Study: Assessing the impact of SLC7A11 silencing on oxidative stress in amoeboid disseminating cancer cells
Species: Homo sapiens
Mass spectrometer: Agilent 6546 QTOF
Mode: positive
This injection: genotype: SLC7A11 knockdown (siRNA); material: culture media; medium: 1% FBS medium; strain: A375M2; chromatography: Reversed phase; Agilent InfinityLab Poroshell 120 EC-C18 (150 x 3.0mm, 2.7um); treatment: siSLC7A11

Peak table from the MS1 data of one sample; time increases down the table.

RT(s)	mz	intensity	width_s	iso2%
596	194.065	6.1e3	11	-
596	540.986	5.8e3	7	-
596	237.002	5.7e3	13	-
597	473.103	2.8e4	6	-
597	382.925	2.3e4	13	-
597	327.076	8.7e3	6	-
597	625.146	8.3e3	6	-
597	114.126	7.8e3	4	-
597	479.120	7.2e3	6	-
597	287.000	6.8e3	10	-
597	109.049	6.6e3	14	-
597	534.968	6.1e3	10	-
597	305.082	5.8e3	9	-
597	350.983	5.8e3	12	-
598	125.026	2.5e4	12	-
598	157.016	1.9e4	10	-
598	169.016	1.4e4	11	-
598	284.108	8.4e3	5	-
598	360.119	6.6e3	5	-
598	123.011	5.6e3	11	-
599	130.085	2.5e4	6	-
599	114.036	2.3e4	6	-
599	322.173	2.2e4	6	-
599	147.111	2.0e4	6	-
599	509.213	1.6e4	6	-
599	217.062	1.3e4	7	-
599	204.133	1.2e4	6	-
599	210.042	1.1e4	13	-
599	203.080	8.9e3	6	-
599	519.155	7.3e3	5	-
599	475.026	6.4e3	7	-
599	695.116	6.0e3	6	-
599	525.170	5.7e3	5	-
599	623.155	5.6e3	6	-
600	490.171	3.1e4	6	-
600	139.085	2.9e4	5	-
600	465.094	2.2e4	6	36
600	510.994	2.1e4	7	-
600	529.070	2.0e4	11	-
600	491.169	1.9e4	6	-
600	105.044	1.4e4	7	-
600	526.960	1.3e4	7	-
600	664.975	1.2e4	6	-
600	284.144	1.1e4	5	-
600	199.069	1.0e4	10	-
600	471.110	1.0e4	7	-
600	176.072	9.7e3	6	-
600	393.973	9.2e3	8	-
600	220.041	7.8e3	6	-
600	761.172	7.3e3	4	-
600	110.070	6.9e3	6	-
600	803.165	6.3e3	4	-
600	174.021	6.1e3	10	-
600	495.021	6.0e3	7	-
600	156.076	5.9e3	5	-
600	359.055	5.9e3	6	-
600	913.218	5.6e3	5	-
601	105.032	4.0e4	8	-
601	313.051	3.3e4	7	-
601	247.109	2.7e4	6	-
601	609.128	2.5e4	6	26
601	593.163	2.4e4	6	-
601	587.147	2.3e4	5	-
601	615.146	2.1e4	6	62
601	443.112	1.9e4	7	-
601	199.106	1.7e4	6	-
601	202.051	1.7e4	6	-
601	110.059	1.6e4	7	-
601	889.241	1.5e4	5	-
601	359.032	1.5e4	23	-
601	207.042	1.4e4	6	-
601	705.032	1.4e4	11	-
601	153.064	1.2e4	6	-
601	532.976	1.1e4	8	-
601	911.222	9.9e3	4	-
601	905.207	9.7e3	4	-
601	763.109	9.5e3	5	-
601	539.263	8.2e3	6	-
601	473.036	7.9e3	5	-
601	267.118	7.7e3	10	-
601	686.953	7.7e3	6	-
601	732.493	7.7e3	4	-
601	520.105	6.9e3	6	-
601	571.172	6.7e3	5	-
601	711.045	6.3e3	10	-
601	785.083	5.7e3	4	-
601	153.101	5.7e3	5	-
601	128.069	5.6e3	14	-
602	295.124	1.2e4	4	-
602	218.011	1.0e4	12	-
602	335.041	8.8e3	7	-
602	518.291	7.8e3	7	-
602	416.225	6.4e3	7	-
603	569.190	2.4e4	5	-
603	591.172	1.6e4	4	-
603	1146.959	8.1e3	4	-
603	585.283	7.7e3	4	-
604	597.190	2.3e4	4	-
604	425.156	2.0e4	13	-
604	869.296	2.0e4	5	-
